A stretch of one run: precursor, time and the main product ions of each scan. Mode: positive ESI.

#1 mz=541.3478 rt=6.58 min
89.0605 3
101.0936 2
133.0837 3
147.1008 2
195.0945 2
209.0771 4
235.1532 2
237.1133 2
538.3342 3
538.8365 2
539.3449 2
541.3451 100

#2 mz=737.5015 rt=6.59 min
133.0823 2
145.1243 1
159.1393 2
258.8152 1
265.1479 2
311.1442 2
702.4505 2
737.5006 100

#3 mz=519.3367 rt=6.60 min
89.0615 4
101.0588 3
147.1009 2
516.8264 4
517.3253 3
519.3323 100

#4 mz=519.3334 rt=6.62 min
89.0591 3
133.0849 5
147.1009 2
205.0780 2
207.0517 3
207.0918 2
516.3412 2
516.8299 4
519.3321 100

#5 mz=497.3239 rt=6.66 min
85.0961 3
89.0620 4
103.0768 3
131.0016 3
133.0809 5
137.0576 5
181.0856 4
195.0974 3
237.1104 5
494.3123 10
495.3133 3
497.3198 100

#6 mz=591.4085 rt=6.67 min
87.0806 1
89.0583 1
123.0404 1
133.0862 2
195.1024 1
197.0377 1
237.1089 1
589.3770 2
591.4088 100

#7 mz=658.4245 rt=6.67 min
89.0610 6
103.0734 1
133.0844 3
137.0610 1
145.1213 2
147.1026 1
177.1108 2
237.1079 1
253.0775 1
323.1548 1
655.9113 2
658.4187 100

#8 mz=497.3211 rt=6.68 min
89.0595 5
123.0422 3
133.0785 4
159.1390 3
165.0509 3
223.0913 2
237.1095 3
295.1568 4
494.3156 15
495.3263 2
497.3209 100

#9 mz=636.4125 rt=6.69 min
89.0592 3
115.1116 1
123.0420 1
123.0858 2
133.0758 1
145.1205 1
191.1315 1
319.1877 1
633.3842 4
636.4102 100

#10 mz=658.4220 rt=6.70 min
89.0625 3
101.1001 2
103.0744 2
123.0434 2
131.1067 2
133.0853 6
137.0588 2
145.1251 2
159.1359 2
209.0793 2
223.0952 2
335.2068 2
655.4232 3
658.4194 100

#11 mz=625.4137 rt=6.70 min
477.9918 4
540.0073 13
622.0289 100
623.0320 22

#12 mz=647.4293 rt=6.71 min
133.0826 42
145.1242 60
159.1342 61
164.1074 60
177.1145 42
179.1171 57
193.1345 44
199.0951 100
203.1628 51
237.1110 44
487.3151 55
622.3767 52
644.4109 57
647.4348 83

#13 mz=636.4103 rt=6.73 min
89.0601 2
101.0948 1
103.0766 2
123.0419 1
133.0876 3
164.0835 1
173.1215 1
177.1108 4
181.0808 1
633.3964 4
633.9041 2
634.3996 2
636.4058 100

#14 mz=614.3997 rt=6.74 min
80.9490 1
87.0451 2
89.0630 3
101.0949 2
131.1069 1
133.0862 3
163.0760 2
279.1232 2
295.1537 2
369.1906 1
483.2771 1
611.3532 2
612.3745 1
614.3938 100

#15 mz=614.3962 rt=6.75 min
89.0610 3
101.0998 2
103.0757 2
131.0697 1
133.0853 5
147.1001 2
177.1111 2
179.1052 2
193.0834 2
237.1126 1
263.1180 2
369.1870 1
611.3881 2
614.3925 100

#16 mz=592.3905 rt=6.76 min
89.0591 100
101.0960 52
109.0753 35
119.0856 41
124.0470 31
133.0857 83
159.1370 48
179.0263 36
277.1476 35
589.3718 72
589.8711 65

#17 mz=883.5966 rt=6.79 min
295.1508 2
371.1552 2
883.5969 100

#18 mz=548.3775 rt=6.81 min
81.0729 37
87.0419 44
89.0604 100
103.0768 32
123.0432 29
123.0780 25
133.0849 57
320.2614 28
351.1308 34

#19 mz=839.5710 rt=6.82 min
158.1059 2
193.0795 2
839.5704 100

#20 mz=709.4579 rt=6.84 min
89.0596 2
101.0983 4
133.0889 3
179.1096 2
181.0854 3
223.0977 3
251.1205 3
707.4481 4
709.4526 100

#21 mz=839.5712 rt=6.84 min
197.0748 2
839.5709 100

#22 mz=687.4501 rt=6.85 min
89.0602 4
133.0867 6
145.1198 2
147.1003 3
159.1382 3
184.0732 2
191.1278 3
237.1145 2
371.1626 2
411.1964 2
684.4322 3
685.4367 7
687.4402 100

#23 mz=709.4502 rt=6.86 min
133.0878 3
137.0570 2
147.1026 3
191.1265 2
203.1572 2
666.4163 3
709.4542 100

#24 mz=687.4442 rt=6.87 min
89.0598 4
101.0964 2
133.0855 3
147.1023 2
165.0542 2
193.0858 2
237.1133 2
271.1185 2
359.2096 2
684.4266 3
685.3864 2
685.4335 3
687.4407 100

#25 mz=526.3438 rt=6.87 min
89.0605 3
123.0423 3
133.0874 3
159.1374 2
209.0768 2
295.1490 2
471.2763 2
523.3262 3
524.6522 3
526.3404 100

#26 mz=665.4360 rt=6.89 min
89.0596 4
103.0775 2
133.0856 4
159.1361 2
165.0515 1
191.1305 2
197.0788 1
208.1415 1
209.0748 1
309.1692 2
371.1705 1
662.4223 2
663.4253 3
665.4326 100

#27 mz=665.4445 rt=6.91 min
87.0453 2
89.0626 2
123.0454 2
133.0879 3
147.1046 2
159.1419 3
328.1516 1
341.1768 1
381.1935 1
417.2484 1
662.4349 2
662.9271 1
665.4423 100

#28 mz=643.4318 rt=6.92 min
89.0614 4
101.0579 2
101.0968 2
103.0777 3
123.0476 2
131.0896 1
133.0894 6
147.0991 1
235.1397 2
367.1784 2
640.4238 3
641.3460 2
643.4277 100

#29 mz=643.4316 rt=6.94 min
89.0625 2
103.0769 2
115.0807 2
123.0478 2
133.0876 3
145.1270 1
147.1013 2
159.1412 2
311.1486 1
323.1479 2
640.4133 2
641.4250 2
641.7334 1
643.4286 100

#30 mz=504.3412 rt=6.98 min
179.0446 5
197.0815 6
237.1223 6
504.3387 100

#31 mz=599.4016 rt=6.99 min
87.0665 2
89.0626 6
101.0618 3
101.0972 2
123.0431 5
133.0893 3
145.1254 2
147.1030 5
159.1401 3
596.4000 11
596.8994 2
597.3506 3
597.3976 2
599.3997 100

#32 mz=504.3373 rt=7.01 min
133.0914 5
504.3339 100

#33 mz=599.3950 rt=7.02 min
85.0963 1
89.0612 4
103.0779 2
123.0418 2
133.0873 3
139.0758 1
145.1279 1
147.1053 2
209.0775 1
283.1142 1
483.2178 1
596.3885 15
597.3958 5
599.3921 100

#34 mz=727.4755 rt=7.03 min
89.0625 4
101.0654 2
103.0776 3
117.0938 2
133.0866 3
164.1122 2
171.1217 3
323.1473 2
345.2466 2
724.4501 2
725.4612 3
727.4672 100

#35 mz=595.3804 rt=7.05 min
89.0618 1
101.0954 1
123.0416 1
147.0987 1
163.0706 2
177.1139 2
237.1087 1
469.2435 1
509.2700 2
592.4039 1
592.7047 4
593.0434 4
593.3705 3
595.3812 100

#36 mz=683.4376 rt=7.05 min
101.0606 1
117.0888 1
123.0421 2
137.0589 2
145.1211 3
147.1007 2
159.1376 1
213.1151 2
261.1421 1
305.1375 1
363.1355 2
435.2122 1
679.9442 2
683.4329 100

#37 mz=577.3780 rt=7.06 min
89.0604 5
133.0835 5
178.0885 2
181.0852 2
223.0903 2
227.1232 1
345.2315 2
354.2130 1
575.3705 2
577.3718 100

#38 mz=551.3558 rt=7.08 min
89.0624 2
123.0409 1
131.0690 1
147.1000 1
159.1381 1
197.0781 1
217.1195 1
251.1228 1
465.2352 1
466.2561 1
548.3542 2
548.6758 2
549.3519 1
551.3563 100

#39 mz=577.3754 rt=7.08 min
89.0623 2
123.0754 2
133.0873 3
134.0894 2
147.0988 2
197.0744 2
205.1449 2
209.0764 1
357.2307 2
574.3605 2
577.3736 100

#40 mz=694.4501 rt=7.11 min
103.0748 3
123.0411 2
147.1004 4
159.1390 3
205.0798 2
237.1056 2
385.1878 2
691.3953 2
691.4373 3
694.4489 100

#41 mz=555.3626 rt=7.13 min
89.0614 3
103.0740 3
123.0405 3
133.0878 3
137.0597 2
159.1375 3
209.0827 2
237.1101 2
289.1566 2
295.1501 3
552.3584 20
553.2886 2
553.3534 8
555.3607 100

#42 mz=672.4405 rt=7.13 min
89.0622 2
111.0804 1
133.0849 2
137.0591 3
147.1001 2
669.7499 1
670.0842 2
670.7569 2
672.4347 100

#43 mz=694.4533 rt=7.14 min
87.0473 2
89.0587 3
103.0766 3
133.0867 3
141.0910 2
159.1384 2
295.1575 2
337.0004 2
385.1919 2
691.4407 3
694.4510 100

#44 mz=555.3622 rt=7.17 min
123.0405 6
123.0784 4
159.1419 4
197.0812 4
237.1115 4
251.1197 3
345.2431 3
393.2000 12
552.3575 14
553.2854 4
553.3637 3
555.3613 100

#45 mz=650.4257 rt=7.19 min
89.0586 2
124.0870 2
133.0868 4
147.1020 2
159.1377 2
177.1148 2
205.1440 1
295.1526 1
345.2309 2
650.4203 100

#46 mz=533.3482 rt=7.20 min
115.1095 2
123.0814 4
124.0842 3
133.0859 3
147.1002 4
209.0846 3
223.0959 4
315.1771 3
531.2548 2
531.3858 23
533.3478 100

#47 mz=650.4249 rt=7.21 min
89.0617 3
121.0631 2
133.0849 2
177.1107 2
189.0471 2
193.1290 2
221.1144 3
252.0953 2
279.1595 2
647.9123 2
650.4233 100

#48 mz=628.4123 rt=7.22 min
89.0616 4
123.0411 2
133.0856 4
193.0895 2
203.1622 2
237.1108 2
249.1086 2
346.2429 2
357.2419 2
385.1807 3
625.0423 2
625.3866 3
626.7324 5
628.4100 100

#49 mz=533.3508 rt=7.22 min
89.0593 4
123.0407 6
271.1154 3
291.1525 4
531.3898 37
533.3469 100

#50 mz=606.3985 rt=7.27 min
89.0607 7
131.1068 3
159.1364 2
309.2069 3
317.1837 2
321.2367 4
603.3880 3
603.8992 2
606.3954 100

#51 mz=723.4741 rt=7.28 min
103.0762 4
115.1112 3
133.0912 2
147.1026 3
159.1363 3
191.1220 3
365.2108 3
719.7818 3
720.1113 3
721.4729 4
723.4688 100

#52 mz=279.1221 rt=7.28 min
95.0841 4
107.0860 5
123.0795 6
163.0326 29
164.0395 100
165.0469 25
166.0500 4
215.1430 12
247.1135 4

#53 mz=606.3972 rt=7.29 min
89.0600 4
123.0406 2
145.1245 2
210.0847 2
237.1065 2
373.2383 3
603.3710 2
606.3929 100

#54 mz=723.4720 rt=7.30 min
158.0907 5
271.1485 3
309.0996 3
343.2218 6
381.1877 4
598.2878 3
721.4608 5
723.4695 100

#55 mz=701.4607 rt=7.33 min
103.0754 4
133.0859 5
588.9055 3
699.4406 6
699.7771 5
701.4583 100

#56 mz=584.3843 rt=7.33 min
133.0876 6
165.0550 3
177.0915 3
181.0835 4
239.1293 2
295.1567 3
343.2174 3
581.3759 3
582.7037 8
584.3828 100

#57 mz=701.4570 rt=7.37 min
83.0857 3
133.0866 4
147.1019 4
211.0918 3
263.1615 3
345.2441 4
399.1963 3
698.4550 4
699.2786 3
699.4333 4
699.7712 4
701.4592 100

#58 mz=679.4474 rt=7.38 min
123.0457 2
159.1337 5
341.1616 4
677.3584 4
677.4142 4
679.4402 100

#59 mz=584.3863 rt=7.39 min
89.0625 4
113.0601 4
123.0416 5
133.0856 6
193.0896 3
237.1100 4
307.1227 3
327.1361 4
340.3193 7
343.2216 5
582.6963 8
584.3837 100

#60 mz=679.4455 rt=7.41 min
89.0625 3
123.0413 4
203.1597 3
237.1122 3
393.1905 3
590.1901 3
677.3608 3
677.4423 4
679.4428 100

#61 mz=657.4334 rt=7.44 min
89.0600 5
133.0861 3
137.0581 4
339.1537 3
654.4219 2
655.7426 3
657.4283 100

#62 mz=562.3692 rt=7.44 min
97.0649 8
133.0856 7
297.1039 5
559.3693 12
562.3694 100

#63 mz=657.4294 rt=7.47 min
97.0667 3
103.0754 4
139.0047 3
147.1025 3
159.1364 4
181.0844 3
186.1246 6
211.0908 4
323.1522 4
345.2391 3
654.4075 3
655.3611 4
655.4066 5
657.4294 100

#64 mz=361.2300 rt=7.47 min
163.0311 5
164.0403 56
165.0472 100
166.0530 6
167.0474 5
361.2292 74

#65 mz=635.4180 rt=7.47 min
89.0587 4
117.0928 4
147.1025 4
223.0929 3
289.1955 3
355.2173 4
357.1422 3
632.9157 5
633.3986 4
633.4587 7
635.4172 100

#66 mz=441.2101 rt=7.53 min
123.0409 100
137.0583 25
139.0376 23
165.0467 24
193.0866 40
195.0958 30
237.1103 73
251.1231 32
295.1486 23
311.1424 25
425.2618 22

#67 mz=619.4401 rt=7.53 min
331.9526 12
351.9598 7
353.9531 7
393.9702 21
413.9816 9
415.9708 15
455.9877 19
457.9830 7
475.9938 22
477.9887 36
540.0055 100
541.0119 10
558.0141 37
619.4363 24

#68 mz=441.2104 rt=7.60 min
121.1014 28
123.0418 85
137.0554 27
165.0500 36
181.0834 56
211.0905 27
235.1334 36
237.1096 45
295.1483 37
324.1414 27
351.1735 26
379.1825 55
407.1803 100
439.2217 61

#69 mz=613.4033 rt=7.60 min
89.0620 5
123.0429 7
133.0862 4
179.0303 5
179.0664 6
181.0827 6
311.1463 5
351.1770 4
613.4015 100

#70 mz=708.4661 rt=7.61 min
103.0741 7
123.0416 4
133.0852 5
145.1234 4
147.1037 4
159.1358 5
237.1167 4
283.1163 5
369.1836 4
407.2411 4
705.0944 4
706.4101 5
708.4618 100

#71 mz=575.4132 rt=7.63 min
107.0849 5
123.0433 4
124.0859 4
195.0967 5
197.0751 5
239.0863 6
286.1846 5
295.1497 5
573.0397 4
573.2878 5
575.4138 100

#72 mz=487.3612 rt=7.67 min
123.0414 9
164.0825 6
249.1064 7
353.1892 5
485.1111 39
485.2753 5
487.3613 100

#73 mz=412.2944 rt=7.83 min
119.0847 5
134.1060 5
163.0769 6
209.0775 5
223.0919 5
295.1908 10
313.1991 14
331.2179 13
353.2626 9
376.3192 100
377.3199 19

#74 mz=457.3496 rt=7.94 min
97.0660 7
109.1023 5
123.0390 11
123.0791 6
165.0509 5
181.0824 5
197.0781 6
237.1108 6
255.1184 6
267.1229 10
269.1413 5
309.0958 6
343.2244 7
457.3497 100

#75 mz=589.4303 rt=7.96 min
89.0613 6
119.0872 5
123.0421 6
195.1025 6
197.0779 6
375.1852 4
589.4290 100

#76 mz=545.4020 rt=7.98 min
121.0639 4
133.1033 3
165.0475 3
175.0705 3
181.0896 4
183.1003 3
209.0786 8
255.1191 3
381.1519 3
545.4045 100

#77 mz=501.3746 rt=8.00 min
80.9493 3
121.0647 3
123.0416 7
123.0788 3
137.0559 5
139.0712 3
177.0910 4
181.0826 6
197.0802 3
209.0794 6
237.1109 6
251.1247 5
498.8210 3
501.3778 100

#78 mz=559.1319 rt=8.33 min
137.0558 5
139.0741 5
177.0880 6
179.0659 5
181.0863 6
195.0988 4
209.0775 5
223.0641 5
237.1110 11
311.1497 5
357.0662 6
557.2990 5
557.4091 5
559.1309 100

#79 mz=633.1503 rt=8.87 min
123.0403 6
181.0817 6
186.1242 4
197.0791 4
223.0939 4
237.1080 7
281.1850 4
295.1537 7
311.1448 4
329.1584 11
351.1905 4
357.0650 4
631.3679 4
633.1512 100

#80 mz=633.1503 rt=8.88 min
123.0414 3
137.0565 4
181.0829 5
195.1018 4
197.0774 6
237.1109 3
239.1234 3
255.1222 5
295.1501 6
329.1570 4
357.0660 3
389.1974 3
631.3301 4
633.1501 100

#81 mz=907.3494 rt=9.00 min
219.1035 1
295.1535 1
341.1594 1
515.1979 1
907.3510 100

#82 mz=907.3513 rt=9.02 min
311.1458 1
471.2281 1
515.1989 1
907.3502 100

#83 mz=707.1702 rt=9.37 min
123.0416 4
123.0826 4
137.0589 3
179.1049 4
181.0847 3
227.0896 3
237.1076 4
295.1510 3
311.1494 3
351.1794 3
355.0700 3
357.0606 3
705.4579 3
707.1696 100

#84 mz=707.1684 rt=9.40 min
123.0420 3
193.0816 2
197.0791 3
209.0777 3
223.0639 2
225.0676 2
237.1069 3
295.1508 2
301.0605 2
353.1579 2
355.0703 2
356.0686 3
357.0698 7
707.1693 100

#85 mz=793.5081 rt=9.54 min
123.0406 4
193.0853 3
209.0792 7
211.0969 6
237.1073 3
251.0888 4
255.1216 3
269.1365 3
311.1454 6
325.1576 4
407.2105 4
411.1974 4
481.2750 4
793.5092 100

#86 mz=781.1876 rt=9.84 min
197.0795 3
223.0931 5
237.1053 3
251.1262 3
295.1530 4
299.0599 3
301.0560 4
311.1481 3
355.0690 4
356.0783 4
357.0646 5
361.0236 4
425.2156 3
781.1882 100

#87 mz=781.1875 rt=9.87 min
121.0623 12
123.0416 14
137.0559 13
179.0674 8
193.0839 12
195.0979 9
223.0966 7
237.1084 14
253.1035 7
255.1190 11
357.1512 7
369.1893 12
379.1728 7
781.1873 100

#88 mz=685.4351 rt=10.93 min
123.0413 3
132.9872 2
137.0570 2
181.0796 2
193.0835 2
197.0787 2
209.0793 2
237.1099 3
279.1220 2
295.1523 3
329.1549 2
385.1806 2
683.4318 2
685.4361 100

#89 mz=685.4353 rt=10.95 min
123.0411 3
137.0579 2
177.0866 2
181.0844 2
193.0837 1
195.0986 3
197.0779 2
237.1094 3
295.1479 2
311.1463 2
325.1604 1
329.1530 1
367.1694 1
685.4340 100

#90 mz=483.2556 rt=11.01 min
123.0405 41
177.0893 17
179.0677 32
181.0825 28
195.0990 41
209.0783 22
223.0935 20
235.1316 23
237.1083 100
251.1214 15
295.1511 47
353.1939 22
481.2666 32
483.2603 24

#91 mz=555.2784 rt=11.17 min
123.0408 100
137.0570 60
179.0671 48
181.0828 82
195.0996 72
209.0782 57
237.1111 92
251.1224 41
267.1193 39
293.1353 48
295.1497 64
309.1646 56
311.1456 53
553.2902 46

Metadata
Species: Ceratotherium simum simum
Acquired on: maXis
Preparation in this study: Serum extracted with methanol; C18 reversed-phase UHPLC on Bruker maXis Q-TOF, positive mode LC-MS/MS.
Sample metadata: treatment: undigested; extract: methanol; material: serum
Title: SD Zoo - Rhino serum - 2020
Keywords: Rhino, serum metabolome
Accession: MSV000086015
